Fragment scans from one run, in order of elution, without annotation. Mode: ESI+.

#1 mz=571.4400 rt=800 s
'409.3810','100'; '228.0910','71'; '183.1754','48'; '339.7857','42'; '553.1529','39'; '234.1260','32'; '299.2718','25'; '237.1537','24'; '466.2487','24'; '490.4554','24'; '73.0652','23'; '165.0870','23'; '553.4252','23'

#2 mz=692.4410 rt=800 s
'652.9625','100'; '681.4260','68'; '551.4754','62'; '645.6287','52'; '622.3904','45'; '620.4003','42'; '157.1160','41'; '448.7635','38'; '297.2485','35'; '265.1017','34'; '550.4858','31'; '123.1104','30'; '205.1487','28'; '455.3721','28'; '462.4157','28'; '465.2606','28'; '568.6728','27'; '586.2887','27'; '651.3887','27'; '323.2518','25'; '385.2985','25'; '650.2492','25'

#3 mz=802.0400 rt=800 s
'802.0421','100'; '496.3388','4'; '342.2870','4'; '716.4947','3'; '495.3674','3'; '195.1271','3'; '414.2180','2'; '650.5198','2'; '702.7844','2'; '543.2972','2'; '786.6048','2'; '202.1486','2'; '356.0776','2'; '131.0708','2'; '259.2089','2'; '320.7308','2'; '476.0111','2'; '500.2534','2'; '517.3967','2'; '535.3870','2'; '735.4727','2'

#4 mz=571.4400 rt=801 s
'331.2488','100'; '362.3174','91'; '181.0864','88'; '448.7809','84'; '134.0882','78'; '160.9851','62'; '409.3018','62'; '535.5552','62'; '193.1214','59'; '358.1722','59'; '111.1130','56'

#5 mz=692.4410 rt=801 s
'284.2751','100'; '549.5095','68'; '550.5059','55'; '113.1068','48'; '277.2203','48'; '575.8618','47'; '285.2525','42'; '197.0915','40'; '326.0707','38'; '572.8141','37'; '620.4339','37'; '313.2646','35'; '447.2506','35'; '592.3265','35'; '559.4330','33'; '279.2120','32'; '551.4986','32'; '647.4053','32'; '675.3544','32'; '123.1066','30'; '455.3785','30'; '552.4950','30'; '557.9395','30'; '575.3978','30'; '611.9209','30'

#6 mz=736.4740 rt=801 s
'736.4849','100'; '117.0915','4'; '654.9594','4'; '175.1291','4'; '157.1229','3'; '701.5130','3'; '331.2522','3'; '590.4587','2'; '429.8441','2'; '125.0767','2'; '113.0642','2'; '475.2690','2'; '101.0977','2'; '289.1906','2'; '541.3970','2'; '353.2485','2'; '717.8173','2'; '135.1049','1'; '528.4102','1'; '174.0280','1'; '350.2553','1'; '645.3596','1'; '132.0411','1'; '254.2023','1'; '260.1936','1'; '357.1217','1'; '233.1753','1'; '696.6064','1'

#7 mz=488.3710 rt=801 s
'327.2533','100'; '488.3668','25'; '328.2552','14'; '99.1141','13'; '127.1167','11'; '328.2712','7'; '328.2414','5'; '294.1678','4'; '127.1102','4'; '173.1326','4'; '100.1222','4'; '57.0696','3'; '303.3784','3'; '107.0668','3'; '57.0740','3'; '275.2632','2'; '282.1426','2'

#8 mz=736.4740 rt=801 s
'736.4807','100'; '117.0902','13'; '175.1312','7'; '233.1762','5'; '204.1565','5'; '233.1665','3'; '604.4382','2'; '644.7823','2'; '684.5221','2'; '99.0782','2'; '156.0378','2'; '291.2148','2'; '309.2386','2'; '176.1370','2'; '693.0126','1'; '714.8514','1'; '503.3647','1'; '536.3628','1'; '674.5012','1'; '261.1176','1'; '350.2698','1'; '522.5209','1'; '137.1046','1'; '291.2325','1'; '700.0009','1'; '115.0765','1'; '159.1294','1'; '159.1408','1'

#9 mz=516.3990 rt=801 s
'471.3381','100'; '90.0952','75'; '414.3383','75'; '433.2570','75'; '453.4421','75'; '381.0265','69'; '409.3659','66'; '357.2030','63'; '384.2491','63'; '499.3704','63'; '431.3459','59'; '320.1448','56'; '340.9837','56'

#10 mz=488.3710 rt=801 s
'327.2550','100'; '488.3708','28'; '328.2629','23'; '328.2506','7'; '239.0661','6'; '127.1173','5'; '358.2461','3'; '471.3763','3'; '99.1220','2'

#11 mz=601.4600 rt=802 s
'321.2426','100'; '115.0774','37'; '473.3787','36'; '417.2676','33'; '414.4030','32'; '562.4456','27'; '117.9655','21'; '555.4600','21'; '542.4840','16'; '322.2342','15'; '416.0873','15'; '148.1105','13'; '442.2441','13'; '548.6879','13'; '561.3874','13'; '134.0887','12'; '466.5237','12'; '566.4288','11'

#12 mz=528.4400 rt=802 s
'510.4515','100'; '511.4571','33'; '511.4367','15'; '162.1133','13'; '126.0935','11'; '528.4465','10'; '384.3758','10'; '133.0871','9'; '221.1425','9'; '371.2488','9'; '128.0806','8'; '127.0741','8'; '444.2109','7'; '501.3114','7'; '162.1056','7'; '232.1099','6'; '481.4470','6'; '315.2332','6'; '108.0853','6'; '125.0712','6'; '149.1327','6'; '282.2850','5'; '300.2972','5'; '474.4515','5'; '85.0262','5'; '310.3086','5'; '410.1396','5'; '488.3562','5'

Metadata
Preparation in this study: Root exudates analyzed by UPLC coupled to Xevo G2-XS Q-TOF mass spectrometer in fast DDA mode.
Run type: pooled QC
Data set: CoverCrop RootExudates LCMS/MS DDA
Tags: cover crops
